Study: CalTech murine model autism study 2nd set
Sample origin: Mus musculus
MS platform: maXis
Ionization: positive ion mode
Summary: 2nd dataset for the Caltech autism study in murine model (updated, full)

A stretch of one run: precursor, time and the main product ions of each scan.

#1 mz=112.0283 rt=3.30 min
84.028   7
88.006   11
88.022   6
93.020   19
99.021   20
103.025   9
112.029   100

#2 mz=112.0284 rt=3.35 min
84.015   10
93.019   23
99.017   33
109.038   16
112.027   100

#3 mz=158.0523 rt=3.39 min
99.016   17
102.092   7
106.992   6
112.029   100
113.961   5
113.976   10
115.056   9
121.031   35
122.032   11
131.970   4
141.957   6
147.999   9

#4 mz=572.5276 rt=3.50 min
127.088   12
145.050   9
148.058   10
218.982   10
228.124   8
245.129   11
245.939   9
257.072   11
323.658   12
344.955   11
386.442   9
397.008   11
415.111   9
451.502   10
453.351   10
481.553   12
495.131   9
499.697   9
524.628   9
526.506   100
527.007   10
527.500   9
528.031   12
535.227   11
537.200   9
564.291   11
565.883   12
569.303   11

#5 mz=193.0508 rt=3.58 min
81.069   5
108.041   4
119.050   5
126.023   5
131.003   3
133.968   7
135.031   13
137.064   3
146.033   4
146.071   5
147.028   5
148.987   8
155.050   5
155.145   5
157.067   3
163.023   4
164.980   4
165.058   21
167.020   6
168.959   3
169.966   5
178.954   5
184.165   5
188.929   3
193.052   100

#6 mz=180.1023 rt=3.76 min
112.077   9
116.974   8
120.077   7
123.044   12
139.968   7
144.084   4
155.977   6
162.096   25
169.997   4
170.943   9
175.001   4
180.105   100

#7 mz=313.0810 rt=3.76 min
123.114   10
132.059   11
138.056   11
140.070   11
149.016   22
149.063   54
150.012   12
150.065   10
153.128   7
167.019   11
177.010   17
184.986   10
193.035   11
194.005   11
195.004   9
196.092   8
205.006   12
213.086   11
221.029   21
225.151   7
237.027   14
239.042   100
240.054   8
247.993   11
258.957   8
276.078   10
287.160   12
293.051   10

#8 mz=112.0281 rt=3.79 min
75.008   3
79.017   16
88.123   6
93.020   12
99.020   8
103.017   4
106.014   2
109.038   4
112.028   100

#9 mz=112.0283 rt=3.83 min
84.015   18
92.960   5
93.021   51
97.022   6
99.020   26
106.013   4
106.034   8
112.028   100

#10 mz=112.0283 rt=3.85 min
84.017   7
90.016   9
92.948   5
93.016   26
94.021   6
99.020   23
100.990   5
102.018   5
107.011   7
112.028   100

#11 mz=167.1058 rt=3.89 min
84.959   53
102.971   23
127.087   16
143.995   24
155.032   13
162.009   33
167.103   100

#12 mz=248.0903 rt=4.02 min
132.081   8
139.001   8
146.025   10
155.032   8
156.078   8
160.073   5
162.976   12
177.002   12
187.085   8
190.027   11
193.014   10
205.092   8
206.003   10
231.165   8
242.775   17
248.091   100

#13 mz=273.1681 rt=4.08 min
134.974   4
148.991   7
152.998   6
180.979   7
183.002   7
187.102   6
197.117   7
198.996   21
213.028   9
215.758   5
217.005   5
227.094   5
227.162   5
233.987   5
237.058   7
243.004   5
249.052   4
255.228   3
256.129   9
273.166   100

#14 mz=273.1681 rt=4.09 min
136.930   10
150.017   9
152.157   5
158.019   9
158.991   13
164.025   12
173.024   10
190.996   13
193.984   12
212.022   6
212.069   9
216.020   10
230.993   7
239.111   9
246.983   6
260.958   4
266.954   4
273.167   100

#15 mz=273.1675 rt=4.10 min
144.978   9
157.001   14
163.029   8
194.933   5
195.144   10
197.990   10
203.952   9
215.103   7
216.087   8
241.968   13
253.159   8
258.764   6
266.892   11
271.231   8
273.168   100

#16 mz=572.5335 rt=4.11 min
130.998   12
132.990   10
149.007   22
151.008   12
171.121   11
223.045   10
247.934   12
256.868   9
270.155   10
303.979   17
315.862   10
359.918   13
393.031   9
404.378   18
416.914   15
418.877   9
426.987   13
442.494   18
451.229   12
451.497   9
453.949   9
460.991   9
481.256   9
526.504   100
530.188   10
535.512   11
547.014   10
551.706   11

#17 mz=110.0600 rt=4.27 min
82.063   11
87.003   65
93.019   25
96.009   33
99.025   25
110.060   100

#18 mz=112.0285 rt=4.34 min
84.013   19
88.027   6
90.019   7
90.946   5
93.022   25
98.945   5
99.019   10
103.029   10
107.006   6
112.028   100

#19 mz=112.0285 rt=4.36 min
81.008   5
84.013   13
88.024   7
93.020   29
97.008   5
97.027   6
99.021   11
101.012   4
107.012   5
112.029   100

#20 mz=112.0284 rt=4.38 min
75.008   4
82.979   2
84.017   5
88.024   4
89.971   5
93.019   29
97.013   6
98.005   4
99.020   17
106.013   3
106.027   6
109.018   4
109.036   4
112.027   100

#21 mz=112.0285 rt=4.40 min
75.010   9
84.018   7
88.025   6
93.020   45
97.011   5
99.019   12
100.126   7
109.020   6
112.028   100

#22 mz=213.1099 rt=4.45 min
84.960   9
116.964   7
120.984   5
125.981   8
138.969   7
143.996   8
145.005   10
149.938   7
152.003   10
165.096   8
167.022   9
171.143   8
185.020   9
203.037   15
213.112   100

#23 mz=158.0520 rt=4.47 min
75.010   7
83.045   6
83.084   10
90.948   9
93.018   10
112.028   100
114.033   9
121.030   28
121.097   5
125.003   5
125.030   7
149.041   8
153.956   7

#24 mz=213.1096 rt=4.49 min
84.964   8
127.039   4
130.088   6
131.931   4
143.998   12
149.013   7
156.998   6
166.079   7
172.951   3
195.112   3
210.983   3
213.111   100

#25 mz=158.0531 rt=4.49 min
93.020   13
98.985   4
102.089   4
106.991   3
112.029   100
112.122   7
121.034   31
125.004   4
140.117   4
141.031   5

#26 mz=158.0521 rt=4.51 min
90.971   6
99.020   8
103.023   9
112.028   100
113.961   7
114.969   8
115.059   13
115.079   6
121.032   36
135.053   13
135.945   7
147.029   10
148.064   10
149.009   9

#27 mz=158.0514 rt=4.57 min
84.048   9
99.020   13
106.990   14
112.005   11
112.027   100
114.031   18
121.035   48
128.953   13
134.987   11
135.944   6
152.984   13

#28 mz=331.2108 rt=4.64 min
104.990   4
112.988   4
114.952   5
149.059   5
177.958   4
188.960   4
189.045   6
191.019   4
195.025   7
196.926   5
210.940   4
222.938   4
233.054   10
235.001   4
238.977   6
241.159   11
241.844   4
243.002   4
247.019   7
251.039   4
257.969   7
258.963   4
261.049   5
270.181   5
288.966   5
329.124   7
329.195   15
331.208   100

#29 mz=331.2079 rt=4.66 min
96.042   7
137.065   5
149.010   5
149.060   22
177.013   4
195.104   5
202.873   5
208.991   6
217.088   5
224.005   5
224.941   7
233.038   8
236.175   4
238.920   4
245.094   6
251.056   6
264.018   4
276.940   5
287.002   8
292.955   7
296.010   4
296.079   4
306.120   4
307.208   4
308.956   6
309.028   4
329.195   20
331.211   100

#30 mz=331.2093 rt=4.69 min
135.004   5
149.062   6
155.064   3
167.029   5
185.025   7
186.973   8
190.877   6
191.024   4
205.035   5
224.910   4
243.111   7
246.972   3
251.046   4
256.029   4
257.014   5
257.080   5
259.016   4
264.992   3
273.108   4
274.083   5
275.967   7
293.974   4
298.970   5
309.899   6
310.905   4
329.094   4
329.196   23
331.211   100

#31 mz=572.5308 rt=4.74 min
130.995   11
167.022   22
167.083   13
187.990   10
229.924   10
247.942   13
279.960   10
342.922   13
404.922   10
416.967   13
420.907   12
433.970   10
449.024   12
453.956   10
458.061   12
498.503   11
502.962   11
509.285   14
513.097   10
518.943   12
523.060   12
526.512   100
527.004   32
547.020   12
547.526   12
557.020   12
565.964   18
570.165   12

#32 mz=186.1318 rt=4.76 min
75.026   14
93.020   15
93.033   11
110.060   12
113.031   10
125.023   10
131.006   11
133.099   12
140.026   9
142.050   17
145.107   29
147.010   9
148.973   10
149.008   18
155.054   9
161.090   14
162.099   10
163.115   100
164.986   11
165.064   14
167.032   11
167.104   12
179.985   10
181.128   14
181.950   7
183.006   10
184.012   12
186.134   45

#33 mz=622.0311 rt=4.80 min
156.075   3
225.949   2
227.928   2
243.942   3
244.923   2
246.967   2
267.940   2
287.950   4
290.924   2
310.998   3
311.082   12
312.078   2
331.949   4
333.060   3
349.967   2
391.995   2
393.975   3
395.962   2
416.971   2
455.994   3
457.994   2
474.958   2
475.990   4
477.979   4
526.510   2
540.005   4
558.004   2
622.029   100

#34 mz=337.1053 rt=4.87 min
149.014   3
151.011   5
179.039   3
209.075   4
218.008   2
218.985   4
228.992   4
242.988   4
244.984   4
256.111   5
262.936   3
263.007   6
263.111   4
276.118   5
281.012   3
282.887   3
297.984   4
337.105   100

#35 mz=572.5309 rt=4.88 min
149.011   14
167.031   9
169.021   11
211.993   12
289.031   12
314.977   16
323.050   13
339.233   11
340.957   9
363.943   10
374.940   12
410.464   12
417.080   13
422.986   11
426.026   10
445.069   13
449.217   10
457.017   14
458.042   13
459.988   10
490.014   11
526.513   100
527.014   30
535.145   18
546.961   13
547.544   12
551.498   11
565.817   10

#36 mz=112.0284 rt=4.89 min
75.011   10
79.016   6
84.014   18
88.024   10
90.015   6
90.950   5
93.021   51
97.011   9
98.991   8
99.022   7
100.035   6
102.020   4
106.018   5
112.029   100

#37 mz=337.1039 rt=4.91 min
99.083   5
151.011   4
169.016   6
173.139   4
211.012   4
214.939   3
221.029   3
226.979   4
239.011   6
243.048   4
245.022   4
245.986   6
255.093   4
262.999   7
280.989   5
288.158   5
296.099   7
299.996   6
306.982   2
309.109   4
312.816   7
335.137   4
337.104   100

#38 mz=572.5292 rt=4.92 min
149.014   41
150.965   16
175.993   14
259.934   11
339.405   15
350.995   12
370.913   13
383.944   11
395.481   18
398.924   11
402.464   11
439.931   11
441.179   14
465.549   13
465.721   16
471.567   13
481.208   13
485.481   13
494.991   12
509.198   13
526.388   13
526.502   100
526.730   11
527.023   39
527.504   11
535.521   20
543.963   11
545.958   16

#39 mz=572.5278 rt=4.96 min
86.974   9
149.011   29
159.121   10
166.977   8
261.985   11
266.949   9
277.894   9
337.091   9
346.951   8
356.881   11
358.903   11
360.982   15
363.048   10
364.013   8
369.944   10
379.769   10
404.492   10
434.950   12
438.475   9
449.050   8
458.492   13
472.997   10
473.862   16
476.009   10
500.005   8
522.105   11
526.503   100
527.010   19

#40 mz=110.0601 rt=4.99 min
87.004   100
90.948   8
93.017   23
96.011   41
97.032   5
110.059   48

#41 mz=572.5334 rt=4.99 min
149.008   28
150.063   12
169.015   9
229.992   8
262.085   9
280.014   9
280.843   10
288.027   11
325.964   8
348.909   10
364.950   9
382.890   10
404.095   12
415.836   8
421.950   9
453.039   10
481.020   10
521.237   11
526.455   14
526.500   100
526.721   11
527.007   15
529.003   10
535.510   11
543.482   11
547.019   10
570.122   9
570.820   10

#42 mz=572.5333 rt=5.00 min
80.951   7
167.026   8
206.984   10
208.916   7
243.953   12
270.971   8
346.898   7
357.972   7
367.940   9
406.827   11
441.015   8
444.974   7
455.933   8
464.856   7
464.981   8
482.545   9
483.130   8
484.030   9
489.043   7
496.928   9
503.578   11
518.068   10
526.508   100
527.005   22
528.486   8
533.050   9
533.924   10
547.026   19

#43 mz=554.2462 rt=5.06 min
188.001   5
194.001   6
195.974   7
223.996   7
236.151   5
271.971   5
297.030   5
370.120   5
402.019   6
403.930   6
412.977   5
425.035   5
428.387   5
431.454   5
444.977   5
462.133   7
470.870   5
480.286   5
482.147   5
500.207   7
518.222   14
536.107   5
536.236   34
537.231   6
537.925   5
541.129   5
550.670   6
554.248   100

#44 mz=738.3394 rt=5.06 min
84.079   6
150.035   6
200.136   6
235.044   9
287.079   6
386.256   7
430.024   6
481.929   8
493.448   6
500.207   8
518.226   9
520.268   8
536.237   39
537.241   10
554.246   100
555.251   50
556.238   7
558.225   6
560.264   7
631.766   8
644.018   12
646.211   7
646.296   49
647.291   19
656.945   6
669.248   7
674.143   9
733.759   11

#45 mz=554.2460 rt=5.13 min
115.040   3
135.123   3
187.997   3
300.274   8
339.042   2
370.069   3
374.118   3
398.828   3
428.244   4
475.544   3
480.287   4
484.188   3
494.811   3
498.269   3
500.220   3
501.216   3
508.211   3
510.249   3
518.165   3
518.231   24
519.229   5
520.212   3
536.240   45
537.237   12
538.250   4
539.243   4
549.261   3
554.244   100

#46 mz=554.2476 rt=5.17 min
111.121   2
126.025   2
164.017   2
204.968   2
219.110   3
228.187   3
355.194   2
376.148   2
437.258   3
453.898   2
462.252   2
464.692   2
486.147   3
500.216   2
501.220   2
501.254   2
518.222   19
528.261   2
536.238   38
537.195   2
537.235   11
538.248   5
539.243   3
539.287   2
543.517   2
546.676   2
546.739   2
554.248   100

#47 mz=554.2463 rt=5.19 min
175.116   3
263.301   3
394.979   3
399.209   3
418.491   3
434.994   3
475.231   4
476.192   3
487.810   3
493.240   3
494.221   3
499.245   4
500.213   5
508.220   4
510.712   3
518.234   7
520.233   3
524.245   4
536.239   20
537.240   15
538.245   4
538.292   5
539.244   9
540.237   4
546.268   3
552.201   4
552.233   3
554.247   100

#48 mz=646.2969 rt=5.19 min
223.998   9
469.188   5
500.217   5
513.960   7
518.218   17
536.236   25
537.235   14
538.244   8
552.229   20
553.236   22
554.155   7
554.243   100
554.703   6
554.750   14
555.249   36
556.210   5
556.246   13
556.578   5
568.152   5
570.243   13
572.256   28
573.255   14
573.388   5
575.782   6
644.009   12
644.270   10
644.384   5
646.290   28

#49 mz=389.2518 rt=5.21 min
84.959   4
100.019   6
121.100   5
131.002   7
167.025   5
181.109   4
189.034   5
235.150   4
277.897   4
281.972   5
283.156   8
295.158   6
317.990   6
332.945   7
334.207   8
351.850   7
361.136   5
364.133   6
372.275   5
373.331   5
386.990   3
387.248   4
387.324   7
389.249   100

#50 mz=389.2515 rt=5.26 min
151.118   5
153.966   6
161.082   4
163.039   5
192.969   8
203.989   5
210.891   4
220.905   4
239.047   6
246.987   6
259.021   4
266.949   7
280.034   7
293.010   3
296.063   6
300.996   4
312.944   6
313.998   4
316.054   4
330.941   4
332.234   5
337.027   4
342.121   3
353.029   6
366.923   3
371.196   4
387.236   11
389.252   100

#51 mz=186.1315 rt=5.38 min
89.041   12
93.039   11
99.010   9
107.054   10
127.096   7
131.973   11
141.030   12
141.067   8
143.995   9
144.990   10
145.098   11
149.010   15
153.900   9
153.958   11
157.990   6
163.064   7
163.114   100
163.915   6
163.968   9
164.111   7
165.114   7
166.979   18
167.110   11
179.983   9
181.125   76
182.077   9
182.127   7
186.132   89
